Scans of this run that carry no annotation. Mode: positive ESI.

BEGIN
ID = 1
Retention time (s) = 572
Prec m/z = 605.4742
mz	I
605.4739	100
307.2239	22
321.2407	11
603.4122	2
308.2231	1
584.3798	1
322.2429	1
194.1917	1
243.0975	1
447.2952	1
217.0760	1
307.3212	1
371.2472	1
410.9807	1
586.4383	1
84.0379	1
331.2032	1
397.1437	1
261.0624	1
489.4021	1
446.7951	1
198.1084	1
337.0600	1
99.0755	1
233.1707	1
391.2271	1
177.1071	1
563.3507	1
299.1218	1
327.2250	1
164.0220	1
395.2245	1
524.3055	1
603.4678	1
237.2075	1
124.0028	1
END

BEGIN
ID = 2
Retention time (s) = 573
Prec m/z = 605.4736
mz	I
605.4725	100
307.2225	25
321.2375	12
308.2267	3
322.2400	3
603.4432	2
309.1180	1
337.1033	1
565.3433	1
508.4718	1
195.1213	1
177.1111	1
405.2434	1
338.1073	1
366.1335	1
591.3807	1
302.1954	1
317.1726	1
389.2450	1
487.3718	1
603.2816	1
553.1274	1
503.3958	1
448.2951	1
301.8555	1
293.1338	1
95.0806	1
465.2901	1
525.2935	1
351.2274	1
277.2004	1
361.0917	1
219.0937	1
217.1968	1
470.3535	1
END

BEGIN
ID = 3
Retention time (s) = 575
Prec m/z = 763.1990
mz	I
175.1301	100
115.0719	53
117.0865	48
177.1095	40
291.2161	39
233.1703	38
99.0780	31
157.1194	25
133.0816	23
234.1716	22
407.3012	20
186.1229	20
184.0671	19
337.1090	16
213.1092	15
297.1732	14
760.5923	13
445.2329	13
327.1941	13
742.4583	12
198.1356	12
763.1982	12
525.6904	12
203.1260	11
239.1495	11
287.8331	11
483.3077	11
529.8687	11
349.2598	11
237.1548	11
274.1772	11
567.3254	11
232.1275	11
635.1887	11
145.0754	11
203.1646	10
END

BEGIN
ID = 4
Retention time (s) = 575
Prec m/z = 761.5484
mz	I
175.1299	100
233.1705	61
117.0886	28
447.2815	25
337.1008	24
89.0566	21
445.2268	20
157.1161	19
291.2138	15
99.0751	14
184.0811	14
177.1128	14
147.0965	13
367.2614	13
319.2056	13
311.2240	13
341.2166	13
115.0700	13
437.3074	12
221.1406	12
159.1391	11
347.2025	11
424.3163	11
389.2982	11
283.1710	10
481.2675	10
176.1271	10
294.7045	10
325.2282	10
463.3301	10
374.7378	9
303.2042	9
338.1006	9
549.3701	9
89.0759	9
297.1965	9
END

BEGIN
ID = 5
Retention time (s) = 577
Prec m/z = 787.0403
mz	I
787.0375	100
447.2880	68
117.0872	57
563.3812	57
505.3335	50
175.1312	49
302.2077	42
389.2475	41
157.1186	40
784.5750	34
291.2110	31
679.4471	31
273.1874	31
184.0681	29
233.1688	27
784.0894	25
365.1330	24
621.4243	23
313.1987	23
331.2041	21
157.1010	20
785.0677	19
738.5146	17
234.1742	17
337.1064	16
186.1208	16
133.0815	16
215.1413	15
338.1101	15
115.0706	15
371.2366	14
206.1316	14
251.1800	13
737.4991	13
244.1695	13
390.2617	13
END

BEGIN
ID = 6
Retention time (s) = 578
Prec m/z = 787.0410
mz	I
787.0479	100
233.1710	56
184.0715	46
679.4621	43
157.1206	41
505.3326	41
389.2556	35
447.2911	34
563.3672	31
784.5606	28
175.1306	25
177.1135	24
737.5073	24
785.0695	23
99.0768	22
206.1376	21
291.2136	20
117.0873	20
313.1928	19
621.4359	19
186.1220	19
506.3460	17
147.1012	16
390.2577	15
215.1372	15
784.0723	14
564.3695	13
776.0756	13
387.2293	13
157.0961	12
619.4069	12
488.3285	12
622.4161	12
176.1321	11
282.1925	11
133.0835	11
END

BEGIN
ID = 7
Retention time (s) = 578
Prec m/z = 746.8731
mz	I
117.0863	100
175.1290	97
233.1694	54
157.1202	46
115.0709	42
291.2134	30
605.5483	25
337.1009	24
191.1170	21
532.3672	21
622.8884	20
87.0433	20
133.0872	18
341.2227	18
327.2004	18
349.2689	17
263.1855	16
465.3405	16
235.1544	16
239.1443	16
285.8436	16
609.3858	16
176.1289	15
607.5538	15
493.3022	15
508.3192	15
178.1168	15
177.1080	14
459.2689	14
99.0767	14
435.2612	14
447.2938	14
436.2889	13
273.1937	12
297.1775	12
593.8828	12
END

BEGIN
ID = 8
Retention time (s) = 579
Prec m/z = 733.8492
mz	I
175.1298	100
117.0872	79
233.1740	38
177.1078	38
159.1332	29
157.1172	25
215.1607	24
291.2124	23
115.0684	19
133.0806	17
191.1245	15
355.2242	14
234.1821	14
161.1144	13
296.1898	13
135.0983	12
235.1568	12
366.9405	12
431.2642	12
416.2891	12
173.1033	12
197.1139	12
565.3472	12
282.1686	11
205.1411	11
221.1315	11
349.1861	11
590.4017	11
292.2128	11
720.5300	10
248.1770	10
516.3676	10
421.2656	10
439.2576	10
532.3702	10
477.2950	10
END

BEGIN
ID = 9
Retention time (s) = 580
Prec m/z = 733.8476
mz	I
175.1290	100
117.0861	86
233.1720	54
157.1181	44
115.0723	25
87.0400	22
133.0814	21
173.1143	19
176.1320	17
599.4206	15
477.2966	14
333.1837	13
349.2551	13
291.2120	12
365.1277	12
443.2838	12
473.2920	12
191.1212	11
505.3498	11
407.2934	11
523.3332	11
302.2055	10
416.2876	10
468.2956	10
711.4404	10
341.2178	10
389.2368	10
465.3382	10
159.1310	10
89.0543	10
426.3010	10
431.2646	10
515.3383	10
292.2189	9
638.4050	9
435.2428	9
END

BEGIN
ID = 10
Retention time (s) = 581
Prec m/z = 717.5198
mz	I
175.1277	100
115.0727	45
117.0849	34
157.1180	32
147.0986	28
691.5099	28
177.1119	26
87.0405	24
142.9338	24
233.1733	22
235.1516	20
599.4210	19
349.2509	19
337.1015	17
311.2092	17
651.3840	16
291.2299	16
419.2514	15
191.1247	15
354.2186	14
291.2076	14
637.4091	14
243.1660	14
523.3040	14
253.1572	13
593.3845	13
186.1201	13
363.2035	13
455.2731	12
507.3173	12
327.1977	12
405.2391	12
479.3274	12
690.4033	12
365.2496	12
421.2340	12
END

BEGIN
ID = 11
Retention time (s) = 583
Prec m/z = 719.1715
mz	I
175.1294	100
117.0873	86
233.1723	76
157.1207	52
133.0794	38
99.0764	36
177.1085	35
234.1777	25
115.0716	25
349.1796	24
413.2651	22
215.1619	21
599.4239	19
601.4283	18
249.1666	18
649.4563	18
576.3888	17
291.2148	17
147.0955	16
342.2165	15
159.1348	15
697.4465	14
465.2701	14
412.2622	13
184.0693	13
365.2629	13
600.4296	13
637.4146	13
458.2939	12
391.2328	12
262.1522	12
536.3741	12
588.4361	12
299.7255	11
486.3272	11
231.1582	11
END

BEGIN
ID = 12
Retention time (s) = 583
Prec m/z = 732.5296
mz	I
175.1287	100
233.1709	86
117.0868	76
157.1178	58
337.1022	42
338.1026	32
349.2500	30
291.2158	29
177.1071	24
191.1254	22
615.9169	21
133.0831	21
459.2816	21
115.0718	20
197.1114	20
339.1147	20
524.8577	19
118.0924	19
517.3178	18
446.2905	18
535.3433	17
162.9041	17
474.3291	16
579.3667	16
237.1520	16
263.1804	15
505.3344	15
339.2875	15
351.2303	15
440.2619	15
697.4462	15
215.1635	14
295.2050	14
99.0750	14
599.4346	14
327.1978	14
END

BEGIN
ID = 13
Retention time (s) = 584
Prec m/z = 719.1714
mz	I
175.1291	100
117.0864	77
233.1716	72
157.1197	48
291.2114	35
177.1089	28
133.0820	24
292.2197	22
367.2637	17
639.3838	17
389.2472	16
283.1744	16
502.3433	15
425.2785	14
477.3004	14
231.1593	13
239.1428	13
244.1634	13
372.2327	12
210.1141	12
159.1352	12
178.1086	12
407.3058	11
197.1154	11
506.3262	11
99.0763	11
249.1621	10
118.0885	10
624.4126	10
435.2524	10
184.0755	10
427.2860	10
535.3375	10
505.3325	10
397.2450	10
115.0746	9
END

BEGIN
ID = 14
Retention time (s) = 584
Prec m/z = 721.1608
mz	I
233.1721	100
175.1270	92
117.0865	68
563.3712	38
157.1164	23
115.0686	22
221.1400	20
99.0771	20
291.2103	20
477.3111	18
653.4020	17
623.4020	17
621.4286	15
195.1109	15
341.2079	14
721.1672	14
159.1363	13
447.2771	13
491.3158	13
405.2482	13
683.4041	13
719.4948	13
696.4519	13
365.1433	12
599.4385	12
591.3981	12
142.9319	12
242.0937	12
371.2364	12
591.3694	12
305.1451	12
504.3377	12
665.4376	12
191.1240	12
338.1028	12
331.1998	11
END

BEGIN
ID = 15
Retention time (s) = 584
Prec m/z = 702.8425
mz	I
365.1318	100
175.1288	56
117.0868	45
157.1186	25
233.1747	25
337.0997	19
133.0807	15
408.3038	10
505.3348	10
115.0701	9
546.3950	9
377.2141	8
367.2655	8
492.3181	8
325.2231	8
292.2143	8
131.0631	8
421.2474	8
407.2177	7
453.3236	7
676.4844	7
370.2401	7
524.4982	7
593.3929	7
506.4991	7
166.1207	7
87.0625	7
99.0747	7
291.2253	7
625.3602	7
549.3824	7
542.5071	6
395.7541	6
135.1000	6
376.2195	6
651.5283	6
END

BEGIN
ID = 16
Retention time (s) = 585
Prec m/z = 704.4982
mz	I
365.1341	100
233.1718	13
175.1302	12
366.1389	10
117.0871	9
157.1170	6
337.1024	5
133.0827	5
115.0698	5
215.1597	4
151.0784	3
177.1051	3
101.0903	3
147.0947	3
361.2194	3
99.0754	2
291.2162	2
175.0941	2
435.2554	2
704.4972	2
97.0583	2
490.3127	2
159.1371	2
191.1305	2
201.1278	2
195.1198	2
461.2949	2
209.1366	2
163.0711	2
493.2999	2
87.0377	2
283.1707	2
205.1441	2
621.4333	2
549.3596	2
323.2017	2
END

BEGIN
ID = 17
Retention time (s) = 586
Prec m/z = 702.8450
mz	I
365.1328	100
175.1304	53
117.0862	41
157.1196	37
233.1728	25
283.1703	19
115.0716	16
177.1088	16
231.1576	14
191.1239	13
337.1004	13
507.3132	11
176.1330	11
429.2810	9
234.1792	9
311.2113	9
221.1339	9
535.3443	9
291.2153	9
383.2589	9
375.2281	8
449.2732	8
195.1428	8
387.2498	7
209.1329	7
407.2975	7
471.3033	7
400.2592	7
293.1982	7
323.2085	7
574.4099	6
319.1762	6
508.3046	6
351.2345	6
551.3413	6
681.4266	6
END

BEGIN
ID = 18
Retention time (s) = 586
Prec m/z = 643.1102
mz	I
117.0869	100
175.1297	61
233.1725	44
505.3373	35
157.1192	29
641.4764	29
609.3814	28
621.4126	26
563.3773	26
273.1806	25
177.1071	23
389.2506	23
133.0826	22
447.2893	22
319.1736	22
291.2078	21
337.1048	20
176.1291	20
433.2780	19
506.3303	19
551.3362	19
491.3164	19
545.3715	18
297.1875	17
331.2029	16
403.2441	15
355.2293	15
195.1181	14
445.2719	14
179.1099	14
387.2363	14
115.0713	13
349.2604	13
377.2117	13
174.1142	13
435.2567	13
END

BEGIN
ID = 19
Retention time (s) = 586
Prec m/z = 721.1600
mz	I
175.1313	100
233.1721	94
117.0862	66
99.0765	49
157.1169	36
291.2158	29
186.1208	25
611.3578	24
273.1897	24
263.1836	22
115.0729	20
177.1078	20
133.0822	19
234.1700	19
389.2343	17
709.4864	17
563.3734	16
224.1268	15
581.3527	15
215.1449	15
505.3164	15
447.3039	14
680.5037	14
712.4567	14
338.1080	14
523.3030	14
159.1324	14
719.1571	14
355.2253	13
606.3994	13
349.2587	13
381.2439	13
118.0917	13
433.2722	13
713.4480	13
432.2843	12
END

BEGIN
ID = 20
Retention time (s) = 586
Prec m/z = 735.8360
mz	I
175.1321	100
117.0874	88
233.1732	51
349.2539	34
157.1193	34
505.3343	27
337.0986	27
365.1347	26
621.4142	24
133.0792	22
186.1193	21
202.1201	18
611.3578	18
389.2425	18
234.1687	18
459.2777	17
679.4542	17
115.0694	17
447.2973	17
597.3624	17
481.8081	16
733.5338	16
481.2702	16
713.4169	16
215.1568	16
599.4294	16
437.2349	15
343.1988	15
539.2980	15
308.2408	15
371.2378	15
291.2069	14
723.4908	14
655.4069	13
542.3853	13
99.0762	13
END

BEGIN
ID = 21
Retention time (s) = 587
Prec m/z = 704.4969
mz	I
365.1348	100
366.1364	12
117.0889	11
233.1710	10
175.1275	9
177.1111	6
157.1187	6
291.2157	6
115.0713	6
133.0828	5
337.1042	4
186.1153	4
191.1270	4
215.1608	3
239.1438	3
349.2582	3
87.0392	3
176.1331	3
391.2381	3
579.3680	3
407.2936	3
653.4072	3
283.1755	2
535.3389	2
435.2565	2
195.1225	2
99.0749	2
221.1365	2
89.0539	2
205.1414	2
702.5192	2
234.1724	2
135.0986	2
345.1960	2
351.2315	2
309.1929	2
END

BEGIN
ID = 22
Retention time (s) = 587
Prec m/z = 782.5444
mz	I
175.1301	100
117.0865	92
233.1706	71
157.1200	60
115.0704	45
133.0831	42
191.1263	36
147.0975	25
415.2509	25
337.1046	23
291.2119	22
273.1879	22
159.1343	21
99.0732	20
231.1612	20
365.1382	19
430.3025	19
523.8438	17
177.1068	17
549.3226	17
255.1487	17
379.2329	17
621.4151	16
135.0974	15
205.1355	15
297.1949	15
224.1707	15
293.2260	14
771.4810	14
770.4952	14
347.2099	14
625.3591	14
580.5919	13
623.3947	13
521.3044	13
637.4070	13
END

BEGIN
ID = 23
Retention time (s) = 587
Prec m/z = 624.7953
mz	I
175.1293	100
117.0862	78
233.1715	43
115.0719	42
157.1208	26
291.2177	24
447.2905	24
505.3316	22
565.3498	20
390.2548	18
253.1616	18
99.0746	16
369.2505	16
407.2967	16
506.3354	16
429.2781	16
186.1171	15
191.1265	14
337.1001	14
313.1962	13
177.1092	13
563.3878	13
87.0391	12
622.4626	12
255.1517	12
195.1210	11
341.2098	11
449.2853	11
351.2323	11
546.3571	11
460.8054	11
524.3362	11
622.4060	11
425.3140	10
176.1332	10
297.1857	10
END

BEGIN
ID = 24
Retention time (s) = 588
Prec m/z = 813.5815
mz	I
175.1286	100
233.1717	85
117.0861	75
291.2141	49
447.2914	45
157.1172	43
273.1815	40
244.1603	39
186.1210	38
215.1420	38
813.5790	37
407.2980	35
621.4193	34
389.2503	32
115.0716	30
563.3740	25
737.5040	23
505.3316	22
679.4609	19
732.5529	18
738.5090	18
99.0773	17
465.3358	17
795.5468	16
133.0834	16
483.3441	16
811.0956	16
349.2611	16
337.1035	15
680.4576	15
206.1347	15
810.6019	14
331.2359	14
619.4001	13
87.0375	13
371.2358	13
END

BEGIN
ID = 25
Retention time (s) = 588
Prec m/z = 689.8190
mz	I
175.1283	100
117.0857	52
233.1689	49
157.1211	23
291.2144	23
99.0767	21
337.0984	19
133.0790	18
349.2572	18
447.2860	18
239.1431	17
191.1251	16
115.0741	15
177.1078	14
87.0397	13
446.2785	12
407.3080	11
681.4417	11
234.1721	11
307.2103	11
325.2075	11
677.4232	10
391.2392	10
593.3770	9
397.3806	9
505.2980	9
637.4203	9
688.1238	9
200.7836	9
216.9197	9
245.1564	9
595.3716	9
681.4994	9
665.4115	9
322.7469	9
424.2734	9
END

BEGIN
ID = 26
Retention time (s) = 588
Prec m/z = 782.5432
mz	I
117.0854	100
157.1169	95
175.1271	73
233.1700	67
133.0825	51
291.2176	45
337.0988	42
191.1254	37
115.0720	32
365.1299	27
177.1095	24
184.0729	23
782.5348	22
403.2713	21
361.2854	20
273.1880	19
159.1356	17
421.2349	17
99.0752	17
723.4883	16
469.3256	16
297.1907	16
249.1673	16
548.3544	16
365.2590	15
239.1441	15
655.3887	15
195.1489	15
711.4498	15
175.0952	14
337.2224	14
463.2403	14
234.1738	13
469.2958	13
778.5324	13
579.3714	13
END

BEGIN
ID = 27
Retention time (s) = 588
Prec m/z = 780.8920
mz	I
117.0868	100
233.1730	42
337.1005	28
175.1311	27
157.1210	25
291.2124	23
115.0701	17
591.3935	16
206.1320	16
234.1765	16
769.4613	16
133.0809	15
589.9402	14
625.3856	14
444.3167	13
226.9478	13
349.2526	13
265.1546	13
393.2026	13
99.0763	13
311.2014	13
599.0671	12
741.4513	12
429.2760	12
574.3754	12
341.2121	12
435.2931	12
476.3011	12
447.3084	12
223.1399	11
623.4070	11
383.2565	11
590.4042	11
407.3056	11
778.5750	10
186.1178	10
END

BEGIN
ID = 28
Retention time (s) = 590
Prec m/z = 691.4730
mz	I
175.1279	100
117.0875	76
233.1727	44
115.0720	27
133.0844	24
291.2139	21
337.1057	21
157.1194	20
447.2971	19
505.3339	17
177.1086	16
137.1020	15
389.2590	15
607.4114	15
503.3257	14
99.0781	14
679.4662	13
221.1340	13
331.2039	13
209.1376	13
191.1281	13
449.2700	13
349.2525	12
277.2057	12
407.2947	12
477.3091	12
491.3141	12
319.1649	11
161.1113	11
376.2367	11
283.1708	11
97.0608	10
621.4120	10
524.2958	10
355.2299	10
639.3959	10
END

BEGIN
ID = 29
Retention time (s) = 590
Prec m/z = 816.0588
mz	I
816.0601	100
813.5817	60
186.1212	51
117.0879	42
447.2883	40
813.0804	39
175.1303	38
215.1409	36
233.1718	29
389.2465	28
621.4146	28
679.4526	26
563.3716	26
814.0789	25
505.3292	25
302.2100	25
244.1592	21
737.4916	19
291.2113	18
448.2985	17
795.5458	14
619.4017	14
738.5076	14
157.1214	14
273.1846	13
680.4622	13
313.1978	12
796.5450	11
564.3745	11
255.1532	11
360.2520	11
331.2247	10
235.1604	10
89.0524	10
622.4170	9
99.0779	8
END

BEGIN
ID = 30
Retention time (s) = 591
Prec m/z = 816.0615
mz	I
816.0615	100
813.5825	52
244.1641	36
447.2891	31
505.3336	30
186.1207	25
563.3770	25
273.1854	25
175.1287	25
117.0869	24
813.0813	24
233.1718	22
215.1453	21
814.0936	21
389.2468	19
679.4659	19
157.1182	17
737.5007	15
621.4150	15
738.5100	13
795.5345	12
448.2968	12
206.1403	11
115.0704	11
622.4237	11
331.2162	11
159.1359	11
805.0724	10
197.1139	10
291.2149	10
619.4048	8
360.2515	8
157.0991	7
445.2784	7
302.2034	7
504.3250	7
END

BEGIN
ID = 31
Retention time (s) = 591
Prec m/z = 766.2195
mz	I
175.1291	100
233.1729	70
117.0869	65
157.1181	39
133.0822	32
337.1115	32
99.0761	24
87.0374	23
101.0916	23
177.1092	18
158.1202	16
473.2999	15
145.0812	14
692.4842	14
750.5209	14
230.1477	14
349.2544	14
209.1384	13
216.1640	13
425.2756	12
429.3711	12
145.1174	12
505.3359	12
631.4882	12
753.4977	12
437.2995	12
229.1430	12
645.4446	12
607.3829	11
645.9843	11
739.4809	11
766.2227	11
486.3528	11
151.0801	11
191.1196	11
341.2112	11
END

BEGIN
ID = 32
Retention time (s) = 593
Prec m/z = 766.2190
mz	I
117.0871	100
175.1307	94
233.1714	73
157.1171	52
115.0720	49
133.0808	46
205.1404	39
297.1889	31
249.1700	30
177.1098	27
319.1724	26
337.1097	26
291.2116	25
108.0828	24
191.1284	24
99.0767	23
399.2552	23
283.1701	22
390.2816	22
369.2512	21
87.0405	20
706.4934	19
176.1365	18
273.2171	18
333.1831	17
764.5437	17
638.4035	17
565.4062	16
667.4133	16
411.2631	16
372.2651	16
563.3724	16
537.3180	15
331.2276	15
365.1329	15
101.0942	15
END

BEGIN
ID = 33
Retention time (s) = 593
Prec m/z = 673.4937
mz	I
337.1019	100
175.1290	63
233.1723	61
117.0860	53
365.1383	40
115.0716	35
157.1206	31
291.2167	25
133.0802	22
338.1038	15
87.0415	15
403.2396	14
186.1224	14
159.1370	13
137.1034	13
671.5120	13
349.2529	13
435.2582	13
255.1590	13
551.3362	12
653.3979	12
485.3537	12
671.4526	11
283.1725	11
651.4298	11
234.1743	11
565.3596	11
389.2567	11
215.1631	11
429.2796	11
375.2381	11
502.3492	10
176.1293	10
194.1259	10
563.3801	10
385.2352	10
END

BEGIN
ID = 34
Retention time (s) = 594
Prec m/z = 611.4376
mz	I
117.0854	100
175.1293	74
337.1021	46
115.0711	42
405.2357	39
279.2219	34
233.1713	32
505.3317	32
563.3706	31
447.2858	30
191.1225	30
579.3776	27
389.2522	26
186.1214	25
390.2486	22
133.0836	21
261.2182	20
522.3293	19
445.2760	17
463.2884	16
491.3129	16
166.1305	15
291.2126	15
367.2655	15
521.3178	14
507.3304	14
371.7423	13
157.1165	13
503.3198	13
335.2034	12
311.2516	12
609.4598	12
298.1782	12
477.2979	12
79.0623	12
262.2214	12
END

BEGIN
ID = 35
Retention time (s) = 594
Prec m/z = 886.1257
mz	I
886.1239	100
233.1743	44
117.0881	43
175.1276	37
883.6449	37
157.1203	36
884.1461	33
186.1228	24
291.2146	24
349.2519	20
270.7077	17
447.2892	16
244.1623	15
159.1379	15
877.6069	15
651.4249	13
535.3377	13
505.3364	13
367.2627	13
407.3018	13
251.1762	12
230.1506	12
767.5128	12
680.4554	12
679.4534	12
616.4565	11
234.1781	11
219.1545	11
447.3249	11
563.3672	10
709.4713	10
262.1950	10
437.3196	9
762.5642	9
387.2296	9
621.4034	9
END

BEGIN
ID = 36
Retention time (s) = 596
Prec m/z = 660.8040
mz	I
233.1716	100
175.1285	73
117.0876	67
157.1188	55
115.0722	48
133.0806	33
563.3708	30
99.0787	25
234.1712	23
337.0998	21
192.1271	21
447.3010	19
430.2937	19
177.1095	18
89.0530	17
607.4046	17
482.3084	17
435.2538	16
147.0992	16
159.1355	15
657.5094	15
658.4622	15
349.2491	14
221.1364	14
195.1175	13
297.1926	13
644.4538	13
579.3755	13
291.2149	13
394.2463	13
644.4022	13
81.1166	13
604.4220	13
651.4368	13
657.4623	12
263.1826	12
END

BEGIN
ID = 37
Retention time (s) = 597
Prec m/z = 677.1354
mz	I
365.1340	100
337.1033	51
366.1377	16
338.1048	7
117.0863	5
175.1274	4
115.0723	3
157.1205	2
291.2118	2
607.4094	1
505.3285	1
367.1430	1
421.2362	1
399.2553	1
563.3763	1
233.1725	1
595.3624	1
653.4017	1
END

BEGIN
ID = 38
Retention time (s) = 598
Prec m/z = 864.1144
mz	I
157.1197	100
175.1304	96
864.1165	92
233.1722	73
117.0861	72
115.0704	58
215.1416	51
491.3159	50
291.2156	38
389.2476	37
283.2640	36
349.2511	36
723.4823	32
159.1342	31
266.1726	31
505.3333	30
208.1345	30
186.1197	27
262.1889	26
561.3521	26
158.1217	26
244.1579	26
99.0786	26
448.2899	24
607.4026	23
219.1501	22
264.1770	22
187.1227	21
299.7279	21
302.7118	20
549.3575	20
563.3776	19
293.1999	19
674.5079	19
737.5001	18
861.6292	18
END

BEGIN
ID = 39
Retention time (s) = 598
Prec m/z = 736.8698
mz	I
572.5203	100
175.1326	67
233.1721	48
554.5140	48
157.1187	43
573.5299	39
117.0865	37
291.2105	20
555.5116	19
235.1524	18
99.0746	18
574.5264	17
407.2987	16
133.0830	13
177.1098	13
115.0745	12
549.3732	12
681.4349	11
302.2029	10
137.1039	10
147.0991	10
159.1364	10
215.1650	10
421.2368	10
337.2131	10
323.1903	9
377.2099	9
191.1286	9
590.4078	9
249.1708	9
349.2517	9
449.2713	9
173.1098	8
363.2009	8
282.2873	8
165.0955	8
END

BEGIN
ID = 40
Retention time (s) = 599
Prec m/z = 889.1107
mz	I
886.6315	100
889.1167	79
886.1246	58
117.0856	46
887.1201	38
331.2308	30
175.1300	28
215.1404	28
157.1269	27
186.1238	27
337.1022	26
389.2600	25
233.1737	23
244.1678	22
361.2171	21
99.0735	20
101.0931	20
571.3752	18
159.1415	18
593.3898	17
230.1472	16
878.6236	16
563.3761	15
536.3505	14
651.4385	14
767.5151	14
737.5356	13
355.1884	13
429.2757	13
273.1780	13
535.3428	13
309.2239	13
883.6028	13
136.0445	13
491.3195	13
478.3254	12
END

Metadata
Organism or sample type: Mus musculus
Acquired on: maXis
Preparation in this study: Feces extracted overnight in 70:30 methanol-water, homogenized; C18 HPLC or UPLC with water-acetonitrile 0.1% formic acid gradient; Bruker maXis qTOF, positive-ion data-dependent MS/MS.
Material: feces
Strain: C57BL/6NHsd
Title: Letrozole Treated Mice Fecal Metabolome
Accession: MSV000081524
